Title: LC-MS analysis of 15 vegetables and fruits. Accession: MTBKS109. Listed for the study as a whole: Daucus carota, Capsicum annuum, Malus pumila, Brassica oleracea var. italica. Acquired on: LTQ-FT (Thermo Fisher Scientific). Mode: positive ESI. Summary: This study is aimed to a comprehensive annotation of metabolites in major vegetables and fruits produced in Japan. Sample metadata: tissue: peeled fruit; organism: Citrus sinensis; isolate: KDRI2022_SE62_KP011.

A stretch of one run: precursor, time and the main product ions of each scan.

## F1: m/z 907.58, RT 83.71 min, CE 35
Small (up to 15%): 865.57; 748.51; 671.98; 293.29; 314.26; 537.02; 849.86; 315.51; 540.32; 393.93; 443.26; 655.56; 405.29; 631.56; 596.95; 846.60; 720.46; 341.83; 395.38; 469.61; 577.65; 700.99; 435.94 | Medium (15 to 50%): 454.18; 313.24; 437.15 | Large (over 50%): 455.21; 456.20

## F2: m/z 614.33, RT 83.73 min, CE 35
Medium (15 to 50%): 583.73; 346.15; 562.95; 327.06; 367.08; 499.33; 570.40; 221.13; 312.87; 595.83; 180.91; 514.59; 533.57; 547.08; 456.30; 556.48; 356.28; 279.23; 494.28; 477.21; 509.26; 553.80; 560.91; 219.01 | Large (over 50%): 383.22; 596.66; 307.40; 579.28

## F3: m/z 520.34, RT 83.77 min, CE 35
Large (over 50%): 502.42; 183.98

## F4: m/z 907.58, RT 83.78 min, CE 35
Small (up to 15%): 890.98; 703.04; 313.15; 565.48; 505.84; 456.20; 851.58; 281.18; 567.55; 681.54; 789.98; 891.80; 718.50; 493.20; 265.13; 499.18; 391.28; 865.54; 526.26 | Medium (15 to 50%): 878.48; 437.34; 581.77; 663.32; 436.29; 315.67 | Large (over 50%): 455.39; 454.35; 314.30

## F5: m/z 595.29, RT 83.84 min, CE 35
Small (up to 15%): 521.21; 261.12; 467.19; 549.07; 475.37; 465.26; 317.17; 449.19; 578.24; 495.42; 463.98; 401.19; 211.20; 369.30; 507.16; 379.44; 505.53; 586.53; 434.67; 403.51; 567.48; 535.25; 500.90; 519.10 | Medium (15 to 50%): 577.31; 559.26; 576.60 | Large (over 50%): 335.31

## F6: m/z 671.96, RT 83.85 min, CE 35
Medium (15 to 50%): 625.37; 583.24; 611.03; 584.38; 399.00; 566.93; 383.28; 615.57; 619.98; 449.52; 309.20; 319.39; 541.12; 515.38; 573.61; 640.59; 637.26; 391.18; 568.10; 269.19; 427.12; 303.34; 563.49; 397.34; 628.67 | Large (over 50%): 653.33; 636.40; 654.40

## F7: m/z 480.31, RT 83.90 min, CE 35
Small (up to 15%): 462.08 | Large (over 50%): 339.32

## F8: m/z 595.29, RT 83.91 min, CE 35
Small (up to 15%): 559.29; 576.40; 317.22; 260.98; 511.10; 461.32; 376.22; 577.84; 521.49; 464.93; 226.97; 265.32; 549.22; 573.32; 307.32; 405.03; 423.32; 421.18; 419.47; 365.37; 555.45; 361.37; 507.20; 321.11; 349.32; 437.07 | Medium (15 to 50%): 577.10 | Large (over 50%): 335.32

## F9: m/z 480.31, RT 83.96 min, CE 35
Small (up to 15%): 462.27 | Large (over 50%): 339.33

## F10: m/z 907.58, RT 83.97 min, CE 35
Small (up to 15%): 428.88; 845.84; 875.50; 889.30; 313.20; 685.45; 759.65; 480.41; 532.65; 473.34; 411.43; 343.14; 819.40; 325.18; 583.07; 353.14; 723.70; 573.63; 570.09; 833.30; 395.58; 461.30; 849.47; 847.35; 607.21 | Medium (15 to 50%): 789.31; 381.45 | Large (over 50%): 454.25

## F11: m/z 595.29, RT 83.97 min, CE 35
Small (up to 15%): 535.29; 521.40; 451.34; 511.26; 507.43; 381.25; 437.34; 446.48; 375.33; 509.37; 576.41; 303.24; 523.33; 373.49; 293.36; 261.03; 549.36; 361.31; 415.02; 339.17; 391.39; 457.10; 343.21; 355.11; 262.79 | Medium (15 to 50%): 577.21; 559.17 | Large (over 50%): 335.31

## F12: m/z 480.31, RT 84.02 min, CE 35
Small (up to 15%): 462.26 | Large (over 50%): 339.30

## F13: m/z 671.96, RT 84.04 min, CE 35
Small (up to 15%): 635.07; 499.45; 612.04; 443.32; 565.21; 396.95; 534.25; 251.18; 407.23; 279.36; 402.47; 467.28; 297.28 | Medium (15 to 50%): 366.79; 585.45; 611.33; 463.28; 567.17; 552.11; 539.36; 654.33; 541.64; 639.40; 613.58; 213.18; 465.32; 638.59 | Large (over 50%): 653.35

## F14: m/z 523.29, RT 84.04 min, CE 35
Small (up to 15%): 504.48; 184.09; 461.34; 185.08; 435.37; 487.17; 361.06; 465.42 | Medium (15 to 50%): 505.31; 337.35 | Large (over 50%): 338.38

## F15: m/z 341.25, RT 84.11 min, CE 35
Small (up to 15%): 324.58; 307.31; 247.11; 130.99 | Large (over 50%): 325.26

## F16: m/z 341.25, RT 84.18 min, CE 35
Small (up to 15%): 134.96; 247.20; 295.26; 305.24; 120.97; 231.17; 187.06; 217.03; 299.09; 173.04; 148.90; 245.27 | Large (over 50%): 323.23

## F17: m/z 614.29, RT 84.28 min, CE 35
Small (up to 15%): 340.84; 213.24; 251.31; 437.38; 567.97; 411.65; 481.45 | Medium (15 to 50%): 440.72; 402.60; 356.24; 528.62; 453.77; 237.00; 555.52; 307.22; 482.18; 578.66; 553.10; 553.91; 382.18; 580.44; 480.54; 582.14; 428.51; 466.40 | Large (over 50%): 596.14; 597.25; 595.29

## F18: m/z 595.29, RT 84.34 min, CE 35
Small (up to 15%): 535.46; 559.38; 415.27; 561.36; 521.30; 578.14; 537.41; 457.35; 509.50; 387.06; 580.08; 331.91; 408.57; 179.17; 307.35; 421.24; 549.48; 437.75; 433.32; 345.29; 229.18; 365.12; 347.26; 337.31; 583.11; 449.16 | Large (over 50%): 335.24; 577.16

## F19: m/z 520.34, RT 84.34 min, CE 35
Large (over 50%): 502.36; 183.99

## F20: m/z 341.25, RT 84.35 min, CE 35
Small (up to 15%): 247.19; 135.07; 120.93; 305.21; 149.01; 217.17; 231.15; 295.24; 299.30; 245.09 | Large (over 50%): 323.26

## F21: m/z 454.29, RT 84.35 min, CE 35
Small (up to 15%): 408.29; 435.47; 393.10; 394.37; 388.30; 407.59; 418.40; 395.50; 363.88; 440.69; 452.60; 242.05; 425.38; 324.13; 426.30 | Large (over 50%): 436.26; 313.29

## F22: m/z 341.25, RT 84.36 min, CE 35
Small (up to 15%): 307.12; 247.21; 108.97 | Large (over 50%): 325.21

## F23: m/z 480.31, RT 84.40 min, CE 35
Small (up to 15%): 462.25 | Large (over 50%): 339.33

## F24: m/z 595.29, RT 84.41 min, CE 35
Small (up to 15%): 559.20; 479.57; 561.20; 317.30; 535.40; 407.35; 313.06; 537.50; 529.35; 522.90; 298.55; 554.13; 551.30; 415.12; 261.17; 397.21; 341.21; 319.26; 363.35; 437.40; 567.60; 463.45; 566.94; 343.17; 541.35; 382.39 | Large (over 50%): 335.36; 577.20

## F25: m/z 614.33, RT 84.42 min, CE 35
Medium (15 to 50%): 546.99; 473.05; 439.51; 579.19; 454.50; 565.25; 568.36; 465.60; 551.15; 553.49; 380.26; 491.33; 576.28; 435.46; 409.31; 277.99; 486.49; 524.51; 440.51; 583.36; 521.33; 523.48; 354.86; 554.51; 381.68 | Large (over 50%): 596.29; 597.19; 578.19

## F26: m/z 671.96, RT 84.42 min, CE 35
Small (up to 15%): 492.54; 635.05; 465.52; 495.35; 572.20; 391.72; 448.99; 307.13; 542.38; 617.73; 387.15; 613.31; 323.43; 540.92 | Medium (15 to 50%): 567.30; 654.55; 640.64; 417.66; 552.29; 491.83; 503.57; 663.40; 352.24; 444.84; 630.89; 585.55; 637.27 | Large (over 50%): 653.45

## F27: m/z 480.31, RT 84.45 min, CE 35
Small (up to 15%): 462.30 | Large (over 50%): 339.29

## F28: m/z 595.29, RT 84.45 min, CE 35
Small (up to 15%): 535.31; 465.49; 349.28; 457.13; 475.13; 564.42; 293.30; 557.31; 277.11; 561.04; 519.41; 491.45; 521.21; 522.49; 525.35; 481.26; 333.26; 294.44; 243.05; 449.04; 577.70; 297.24; 337.35; 375.04; 353.30 | Medium (15 to 50%): 559.44 | Large (over 50%): 335.35; 577.07

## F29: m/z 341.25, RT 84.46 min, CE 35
Small (up to 15%): 324.53; 307.23; 247.20 | Large (over 50%): 325.22

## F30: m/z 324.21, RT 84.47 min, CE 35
Small (up to 15%): 212.03 | Large (over 50%): 268.15

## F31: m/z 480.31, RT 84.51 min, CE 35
Small (up to 15%): 462.21 | Large (over 50%): 339.31

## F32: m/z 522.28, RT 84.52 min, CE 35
Small (up to 15%): 504.26; 503.55 | Large (over 50%): 337.28

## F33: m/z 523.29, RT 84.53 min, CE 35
Small (up to 15%): 463.42; 435.32; 365.04; 465.27; 431.17; 375.31 | Medium (15 to 50%): 505.32; 337.27 | Large (over 50%): 338.27

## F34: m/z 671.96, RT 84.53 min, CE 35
Small (up to 15%): 648.60; 265.13; 610.29; 463.40; 614.61; 570.97; 345.19; 625.61; 453.21; 407.70; 267.18; 451.33; 505.44; 481.38; 520.25 | Medium (15 to 50%): 636.43; 367.21; 611.54; 596.72; 637.29; 583.30; 450.46; 567.26; 624.34; 326.96; 627.24; 628.21 | Large (over 50%): 653.15

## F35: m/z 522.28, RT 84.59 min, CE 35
Small (up to 15%): 503.31; 184.06 | Medium (15 to 50%): 504.33 | Large (over 50%): 337.25

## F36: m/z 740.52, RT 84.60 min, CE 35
Small (up to 15%): 721.71 | Large (over 50%): 599.57

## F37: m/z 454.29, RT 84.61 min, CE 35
Small (up to 15%): 367.49; 363.94; 395.45; 336.73; 223.16; 352.12; 424.37; 196.12; 379.64; 301.93; 280.42; 346.07; 392.41; 259.14; 264.75; 293.40; 146.78; 247.12; 410.95; 393.18; 437.20; 240.18; 329.03 | Medium (15 to 50%): 408.19 | Large (over 50%): 436.20; 313.31

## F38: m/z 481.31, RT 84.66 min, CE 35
Small (up to 15%): 463.31 | Medium (15 to 50%): 339.38 | Large (over 50%): 340.36

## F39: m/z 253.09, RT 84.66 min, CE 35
Small (up to 15%): 238.13; 217.12; 129.02; 127.02; 152.01; 225.16; 195.16; 197.00; 207.11; 211.11; 234.49; 193.07; 108.92; 179.01; 177.08; 189.08; 137.09; 167.06; 161.09; 80.98; 155.06; 169.12; 123.06; 102.93; 165.06 | Medium (15 to 50%): 253.20 | Large (over 50%): 150.90; 235.17

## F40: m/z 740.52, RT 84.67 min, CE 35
Small (up to 15%): 722.54 | Large (over 50%): 599.48

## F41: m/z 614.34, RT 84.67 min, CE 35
Small (up to 15%): 309.15; 401.23; 565.33; 555.24; 472.27; 325.40; 540.16; 581.71; 189.27; 394.16; 455.15; 310.82; 476.54; 303.32; 361.73 | Medium (15 to 50%): 578.08; 597.12; 440.37; 512.04; 359.06; 323.09; 386.53; 599.97; 579.35; 561.19; 568.14; 570.52 | Large (over 50%): 596.27

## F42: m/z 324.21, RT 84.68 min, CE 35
Small (up to 15%): 212.05; 306.27 | Large (over 50%): 268.15

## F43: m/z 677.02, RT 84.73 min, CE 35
Small (up to 15%): 612.25; 641.16; 576.42; 381.33; 503.50; 391.56; 512.65 | Medium (15 to 50%): 659.61; 602.86; 488.98; 387.25; 668.15; 584.65; 643.50; 389.34; 633.48; 441.24; 376.41; 645.49; 273.08; 639.82; 505.51; 433.52; 432.81; 344.36; 377.34; 353.60 | Large (over 50%): 658.48

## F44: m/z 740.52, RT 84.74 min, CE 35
Small (up to 15%): 722.38 | Large (over 50%): 599.48

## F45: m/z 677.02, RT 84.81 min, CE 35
Small (up to 15%): 496.12; 488.35; 631.32 | Medium (15 to 50%): 649.59; 309.12; 333.23; 426.57; 547.18; 643.80; 603.51; 630.42; 535.36; 294.72; 369.04; 502.46; 253.38; 546.00; 477.46; 443.20; 646.73; 381.20; 640.61; 641.75; 529.64; 439.49; 577.38 | Large (over 50%): 659.50; 658.25

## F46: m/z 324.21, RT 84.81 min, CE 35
Small (up to 15%): 212.05; 306.21 | Large (over 50%): 268.14

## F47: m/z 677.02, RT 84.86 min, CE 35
Medium (15 to 50%): 648.79; 501.44; 617.73; 295.23; 535.47; 513.53; 676.93; 411.53; 571.69; 290.37; 215.21; 369.30; 473.20; 280.27; 507.46; 606.72; 574.10; 529.41; 640.27; 363.23 | Large (over 50%): 659.49; 658.22; 329.00; 617.06; 583.09; 630.23; 542.78; 515.58

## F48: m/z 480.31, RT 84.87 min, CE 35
Medium (15 to 50%): 462.26 | Large (over 50%): 339.28

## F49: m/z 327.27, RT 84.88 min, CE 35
Small (up to 15%): 250.17; 282.28; 292.20; 214.08; 129.05; 311.06; 228.09; 297.22; 249.15; 143.99; 142.99; 155.89; 129.94; 123.05 | Large (over 50%): 310.18

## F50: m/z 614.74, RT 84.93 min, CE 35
Medium (15 to 50%): 434.33; 270.08; 399.24; 395.40; 557.40; 573.51; 572.84; 307.47; 293.04; 556.09; 461.34; 478.20; 569.51; 317.41; 593.98; 547.26; 308.91; 495.33; 439.37; 241.06; 479.05; 453.34; 443.82 | Large (over 50%): 596.22; 579.08; 597.43; 476.39; 568.32

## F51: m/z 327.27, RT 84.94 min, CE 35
Small (up to 15%): 282.25; 250.23; 292.17; 128.91; 228.12; 311.11; 214.17; 249.20; 300.37; 200.05; 144.10; 130.00; 156.07; 213.24 | Large (over 50%): 310.22
